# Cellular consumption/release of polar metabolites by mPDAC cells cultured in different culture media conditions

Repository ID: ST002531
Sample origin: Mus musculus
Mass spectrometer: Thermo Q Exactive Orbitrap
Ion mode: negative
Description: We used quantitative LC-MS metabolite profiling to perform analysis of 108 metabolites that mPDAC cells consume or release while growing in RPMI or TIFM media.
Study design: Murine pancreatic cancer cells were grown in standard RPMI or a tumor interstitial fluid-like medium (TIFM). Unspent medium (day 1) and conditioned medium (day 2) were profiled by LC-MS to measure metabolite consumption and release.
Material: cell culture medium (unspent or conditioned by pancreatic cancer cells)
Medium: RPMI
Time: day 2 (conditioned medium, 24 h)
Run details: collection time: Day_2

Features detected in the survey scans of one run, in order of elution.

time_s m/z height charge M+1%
489 115.905 4.0e4 - -
489 109.239 3.7e4 - -
489 121.235 3.7e4 - -
489 78.766 3.5e4 - -
489 74.531 3.4e4 - -
489 85.208 3.3e4 - -
489 75.477 3.0e4 - -
491 159.505 1.6e5 - -
491 154.063 1.5e5 - -
491 123.049 1.1e5 - -
491 154.073 1.0e5 - -
491 477.242 1.0e5 - -
491 398.134 9.7e4 - -
491 312.163 8.7e4 - -
491 91.950 8.4e4 - -
491 128.691 8.0e4 - -
491 294.400 7.0e4 - -
491 168.752 7.0e4 - -
491 282.002 7.0e4 - -
491 350.365 7.0e4 - -
491 188.447 6.7e4 - -
491 469.737 6.4e4 - -
491 340.888 6.4e4 - -
491 318.149 6.3e4 - -
491 137.988 6.3e4 - -
491 753.667 6.1e4 - -
491 245.159 5.9e4 - -
491 79.106 5.8e4 - -
491 264.922 5.7e4 - -
491 184.704 5.5e4 - -
491 137.992 5.4e4 - -
491 903.491 5.4e4 - -
491 232.614 5.3e4 - -
491 464.133 5.2e4 - -
491 144.137 5.2e4 - -
491 80.040 5.1e4 - -
491 260.988 5.1e4 - -
491 146.693 5.1e4 - -
491 463.771 5.0e4 - -
491 88.799 4.8e4 - -
